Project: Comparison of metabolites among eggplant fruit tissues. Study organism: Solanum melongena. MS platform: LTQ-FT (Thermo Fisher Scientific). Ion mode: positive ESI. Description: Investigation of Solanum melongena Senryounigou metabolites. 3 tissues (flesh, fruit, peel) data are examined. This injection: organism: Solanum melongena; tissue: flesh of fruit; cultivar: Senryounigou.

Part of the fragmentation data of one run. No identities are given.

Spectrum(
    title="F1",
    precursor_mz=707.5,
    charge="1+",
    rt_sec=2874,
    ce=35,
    productMz=[521.3, 595.5, 596.6],
    abundance=[32, 1000, 275]
)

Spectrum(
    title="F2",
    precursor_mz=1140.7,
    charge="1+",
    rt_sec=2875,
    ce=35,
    productMz=[1010.4, 1011.6, 1081.6, 1082.7, 1083.7, 1084.8, 1121.7, 1122.6, 1123.7],
    abundance=[59, 31, 1000, 509, 220, 65, 444, 223, 101]
)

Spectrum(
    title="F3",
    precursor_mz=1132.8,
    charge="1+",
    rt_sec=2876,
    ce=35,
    productMz=[1043.5, 1101.5, 1102.4],
    abundance=[33, 1000, 50]
)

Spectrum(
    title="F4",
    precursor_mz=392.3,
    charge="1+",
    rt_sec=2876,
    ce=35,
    productMz=[149.0, 150.1, 167.0, 260.8, 279.0, 280.1],
    abundance=[1000, 76, 212, 88, 288, 37]
)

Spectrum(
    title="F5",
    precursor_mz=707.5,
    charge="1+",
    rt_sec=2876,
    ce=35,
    productMz=[317.3, 595.5, 596.5],
    abundance=[38, 1000, 256]
)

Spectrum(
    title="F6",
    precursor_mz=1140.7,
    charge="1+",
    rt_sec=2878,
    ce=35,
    productMz=[1010.6, 1054.8, 1081.6, 1082.7, 1083.7, 1084.7, 1111.6, 1121.6, 1122.6, 1123.6],
    abundance=[33, 32, 1000, 584, 216, 74, 48, 392, 205, 107]
)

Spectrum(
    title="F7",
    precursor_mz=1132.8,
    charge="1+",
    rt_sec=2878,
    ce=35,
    productMz=[665.4, 1043.5, 1101.5, 1102.5],
    abundance=[32, 33, 1000, 43]
)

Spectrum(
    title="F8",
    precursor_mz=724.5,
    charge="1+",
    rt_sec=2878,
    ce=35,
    productMz=[595.5, 596.6, 707.4],
    abundance=[1000, 52, 212]
)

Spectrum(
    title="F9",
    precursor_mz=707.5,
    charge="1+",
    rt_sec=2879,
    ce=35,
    productMz=[595.5, 596.6],
    abundance=[1000, 208]
)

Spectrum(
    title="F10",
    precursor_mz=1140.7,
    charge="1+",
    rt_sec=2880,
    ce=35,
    productMz=[1010.6, 1053.6, 1054.7, 1081.6, 1082.7, 1083.7, 1084.7, 1121.6, 1122.7, 1123.8],
    abundance=[51, 38, 30, 1000, 554, 195, 77, 366, 231, 79]
)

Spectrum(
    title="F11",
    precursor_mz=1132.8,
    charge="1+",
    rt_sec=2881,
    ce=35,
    productMz=[665.4, 1101.5, 1102.4],
    abundance=[36, 1000, 43]
)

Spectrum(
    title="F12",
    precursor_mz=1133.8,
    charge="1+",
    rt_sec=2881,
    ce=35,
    productMz=[1101.5, 1102.5],
    abundance=[1000, 505]
)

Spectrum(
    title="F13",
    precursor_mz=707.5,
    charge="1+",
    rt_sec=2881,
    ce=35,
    productMz=[317.4, 595.5, 596.5],
    abundance=[46, 1000, 248]
)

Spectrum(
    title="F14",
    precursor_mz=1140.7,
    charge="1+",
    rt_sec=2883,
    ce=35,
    productMz=[1010.5, 1053.6, 1081.6, 1082.7, 1083.7, 1084.7, 1111.7, 1121.7, 1122.7, 1123.6],
    abundance=[55, 41, 1000, 579, 200, 54, 33, 397, 261, 87]
)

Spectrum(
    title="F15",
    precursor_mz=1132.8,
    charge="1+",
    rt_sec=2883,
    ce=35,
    productMz=[1043.5, 1101.4],
    abundance=[40, 1000]
)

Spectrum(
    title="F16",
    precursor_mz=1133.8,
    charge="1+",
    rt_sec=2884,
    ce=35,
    productMz=[1101.5, 1102.5],
    abundance=[1000, 472]
)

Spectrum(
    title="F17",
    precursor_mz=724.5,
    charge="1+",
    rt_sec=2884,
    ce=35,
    productMz=[595.5, 596.6, 707.4],
    abundance=[1000, 44, 209]
)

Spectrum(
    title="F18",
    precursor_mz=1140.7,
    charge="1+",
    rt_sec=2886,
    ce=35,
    productMz=[1010.4, 1011.5, 1081.6, 1082.6, 1083.6, 1084.7, 1121.7, 1122.7, 1123.6, 1124.6],
    abundance=[39, 38, 1000, 542, 211, 45, 431, 237, 93, 37]
)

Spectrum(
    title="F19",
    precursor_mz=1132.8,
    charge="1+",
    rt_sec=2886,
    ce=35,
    productMz=[1043.5, 1100.8, 1101.4, 1102.6],
    abundance=[38, 50, 1000, 39]
)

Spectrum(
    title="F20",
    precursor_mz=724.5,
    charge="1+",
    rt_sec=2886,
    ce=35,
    productMz=[317.2, 595.5, 596.6, 707.4],
    abundance=[35, 1000, 46, 215]
)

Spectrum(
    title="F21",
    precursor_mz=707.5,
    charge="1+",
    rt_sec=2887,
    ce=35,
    productMz=[317.3, 595.5, 596.5],
    abundance=[40, 1000, 255]
)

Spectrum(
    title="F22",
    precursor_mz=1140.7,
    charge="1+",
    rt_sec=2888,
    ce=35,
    productMz=[1010.6, 1053.7, 1081.6, 1082.7, 1083.6, 1084.7, 1121.6, 1122.7, 1123.7],
    abundance=[53, 43, 1000, 583, 246, 67, 392, 228, 80]
)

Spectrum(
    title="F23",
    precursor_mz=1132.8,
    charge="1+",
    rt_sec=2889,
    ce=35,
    productMz=[1043.6, 1101.4, 1102.6],
    abundance=[33, 1000, 54]
)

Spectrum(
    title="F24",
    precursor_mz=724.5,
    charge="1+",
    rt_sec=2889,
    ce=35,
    productMz=[595.5, 707.4],
    abundance=[1000, 236]
)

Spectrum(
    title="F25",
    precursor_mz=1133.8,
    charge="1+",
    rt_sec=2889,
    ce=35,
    productMz=[1101.5, 1102.5],
    abundance=[1000, 490]
)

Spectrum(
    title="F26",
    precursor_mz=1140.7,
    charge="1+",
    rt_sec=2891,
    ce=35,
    productMz=[1010.7, 1053.6, 1081.6, 1082.7, 1083.6, 1084.6, 1121.6, 1122.6, 1123.7],
    abundance=[58, 39, 1000, 555, 217, 49, 397, 215, 72]
)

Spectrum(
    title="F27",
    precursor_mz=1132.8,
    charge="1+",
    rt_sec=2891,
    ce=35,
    productMz=[1043.5, 1101.5],
    abundance=[59, 1000]
)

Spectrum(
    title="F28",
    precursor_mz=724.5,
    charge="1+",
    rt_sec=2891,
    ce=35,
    productMz=[317.2, 595.5, 596.6, 707.3],
    abundance=[30, 1000, 39, 267]
)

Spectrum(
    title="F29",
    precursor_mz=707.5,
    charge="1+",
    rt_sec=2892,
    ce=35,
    productMz=[317.3, 577.3, 595.5, 596.6],
    abundance=[37, 33, 1000, 268]
)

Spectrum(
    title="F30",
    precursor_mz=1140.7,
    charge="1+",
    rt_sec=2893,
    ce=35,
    productMz=[1053.7, 1054.8, 1081.6, 1082.7, 1083.7, 1084.8, 1121.6, 1122.6, 1123.7],
    abundance=[39, 32, 1000, 541, 214, 68, 349, 227, 92]
)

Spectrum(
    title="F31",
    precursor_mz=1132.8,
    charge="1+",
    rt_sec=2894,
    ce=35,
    productMz=[665.3, 1043.6, 1101.5, 1102.6],
    abundance=[37, 33, 1000, 40]
)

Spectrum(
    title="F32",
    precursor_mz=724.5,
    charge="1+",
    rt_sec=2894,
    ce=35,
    productMz=[595.5, 596.4, 707.3],
    abundance=[1000, 39, 224]
)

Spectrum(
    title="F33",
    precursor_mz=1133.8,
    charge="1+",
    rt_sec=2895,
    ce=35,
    productMz=[665.4, 1044.5, 1101.4, 1102.5],
    abundance=[37, 36, 1000, 547]
)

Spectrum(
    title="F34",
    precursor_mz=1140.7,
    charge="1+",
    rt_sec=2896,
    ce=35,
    productMz=[1010.5, 1053.7, 1081.7, 1082.7, 1083.7, 1084.7, 1121.6, 1122.7, 1123.7],
    abundance=[39, 41, 1000, 513, 201, 56, 392, 207, 95]
)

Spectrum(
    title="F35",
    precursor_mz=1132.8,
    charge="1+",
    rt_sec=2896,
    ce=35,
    productMz=[1043.5, 1101.5, 1102.6],
    abundance=[31, 1000, 34]
)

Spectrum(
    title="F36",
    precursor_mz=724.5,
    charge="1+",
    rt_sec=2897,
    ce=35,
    productMz=[595.4, 596.4, 707.5],
    abundance=[1000, 47, 230]
)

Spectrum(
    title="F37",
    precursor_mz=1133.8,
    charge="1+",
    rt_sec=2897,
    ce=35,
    productMz=[1044.4, 1101.5, 1102.5],
    abundance=[39, 1000, 447]
)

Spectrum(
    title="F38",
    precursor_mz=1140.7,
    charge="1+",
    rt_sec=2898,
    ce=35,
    productMz=[1010.6, 1053.5, 1081.7, 1082.7, 1083.7, 1084.7, 1121.6, 1122.7, 1123.7, 1124.7],
    abundance=[47, 33, 1000, 486, 218, 58, 376, 211, 89, 34]
)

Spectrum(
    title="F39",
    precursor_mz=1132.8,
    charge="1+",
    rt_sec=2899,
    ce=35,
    productMz=[665.4, 1043.6, 1101.5, 1102.6],
    abundance=[42, 40, 1000, 51]
)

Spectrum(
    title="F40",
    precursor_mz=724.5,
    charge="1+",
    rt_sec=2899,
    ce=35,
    productMz=[595.4, 596.5, 707.3],
    abundance=[1000, 38, 253]
)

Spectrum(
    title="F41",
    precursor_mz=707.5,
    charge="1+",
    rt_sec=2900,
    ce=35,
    productMz=[595.4, 596.5],
    abundance=[1000, 213]
)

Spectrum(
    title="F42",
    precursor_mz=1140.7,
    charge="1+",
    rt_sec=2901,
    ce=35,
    productMz=[1010.7, 1081.6, 1082.7, 1083.7, 1084.7, 1121.7, 1122.7, 1123.7, 1124.7],
    abundance=[44, 1000, 583, 264, 67, 377, 259, 75, 31]
)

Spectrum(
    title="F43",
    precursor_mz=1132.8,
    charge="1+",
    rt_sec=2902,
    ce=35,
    productMz=[1043.5, 1101.5, 1102.5],
    abundance=[44, 1000, 36]
)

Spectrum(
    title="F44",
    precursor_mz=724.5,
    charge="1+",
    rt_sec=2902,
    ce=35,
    productMz=[595.5, 707.5],
    abundance=[1000, 190]
)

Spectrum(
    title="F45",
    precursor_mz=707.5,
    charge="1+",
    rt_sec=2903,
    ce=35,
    productMz=[317.4, 595.5, 596.5],
    abundance=[39, 1000, 292]
)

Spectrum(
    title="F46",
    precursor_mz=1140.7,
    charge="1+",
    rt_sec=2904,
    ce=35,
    productMz=[1010.7, 1053.8, 1081.7, 1082.7, 1083.7, 1084.7, 1121.7, 1122.7, 1123.7],
    abundance=[53, 38, 1000, 583, 220, 62, 424, 243, 83]
)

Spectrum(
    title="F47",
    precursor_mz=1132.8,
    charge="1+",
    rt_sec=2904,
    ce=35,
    productMz=[665.4, 1101.5, 1102.5],
    abundance=[36, 1000, 54]
)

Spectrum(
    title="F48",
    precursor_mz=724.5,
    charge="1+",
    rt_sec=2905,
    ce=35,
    productMz=[595.5, 596.4, 707.3],
    abundance=[1000, 45, 213]
)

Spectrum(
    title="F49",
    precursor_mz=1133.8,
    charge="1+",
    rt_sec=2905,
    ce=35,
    productMz=[1043.5, 1101.4, 1102.4],
    abundance=[39, 1000, 536]
)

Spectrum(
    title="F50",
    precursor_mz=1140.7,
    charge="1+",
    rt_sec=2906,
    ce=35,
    productMz=[1010.6, 1053.6, 1081.7, 1082.6, 1083.6, 1084.7, 1121.7, 1122.7, 1123.6, 1124.7],
    abundance=[57, 35, 1000, 628, 231, 76, 413, 254, 92, 36]
)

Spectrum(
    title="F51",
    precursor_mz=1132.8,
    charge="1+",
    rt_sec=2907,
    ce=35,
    productMz=[665.4, 1101.4, 1102.5],
    abundance=[39, 1000, 38]
)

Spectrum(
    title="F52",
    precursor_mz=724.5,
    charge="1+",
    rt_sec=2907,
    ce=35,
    productMz=[317.3, 595.5, 596.4, 707.3],
    abundance=[32, 1000, 47, 267]
)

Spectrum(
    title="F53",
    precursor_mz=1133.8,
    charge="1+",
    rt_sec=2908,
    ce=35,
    productMz=[1043.4, 1101.4, 1102.5],
    abundance=[30, 1000, 473]
)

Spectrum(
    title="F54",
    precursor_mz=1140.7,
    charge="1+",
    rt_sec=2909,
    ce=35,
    productMz=[1010.7, 1053.6, 1081.7, 1082.6, 1083.7, 1084.7, 1121.7, 1122.7, 1123.7],
    abundance=[46, 51, 1000, 546, 224, 62, 346, 203, 82]
)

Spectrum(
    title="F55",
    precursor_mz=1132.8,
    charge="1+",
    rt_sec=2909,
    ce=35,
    productMz=[1043.5, 1101.4, 1102.5],
    abundance=[32, 1000, 37]
)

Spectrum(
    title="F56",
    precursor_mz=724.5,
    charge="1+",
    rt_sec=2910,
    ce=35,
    productMz=[595.4, 596.5, 707.4],
    abundance=[1000, 49, 269]
)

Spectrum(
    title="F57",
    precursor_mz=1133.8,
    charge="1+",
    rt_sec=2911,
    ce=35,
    productMz=[1043.5, 1101.5, 1102.5],
    abundance=[35, 1000, 410]
)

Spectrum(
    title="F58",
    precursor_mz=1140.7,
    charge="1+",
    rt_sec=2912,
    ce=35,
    productMz=[1010.7, 1053.7, 1081.1, 1081.7, 1082.7, 1083.7, 1084.6, 1121.7, 1122.7, 1123.8],
    abundance=[41, 46, 95, 1000, 646, 220, 46, 392, 273, 108]
)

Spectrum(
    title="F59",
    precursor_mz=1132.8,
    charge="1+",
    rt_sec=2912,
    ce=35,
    productMz=[665.4, 1043.6, 1101.4, 1102.6],
    abundance=[31, 45, 1000, 41]
)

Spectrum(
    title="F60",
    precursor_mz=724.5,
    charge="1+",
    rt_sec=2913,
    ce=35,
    productMz=[595.5, 596.5, 707.3],
    abundance=[1000, 48, 309]
)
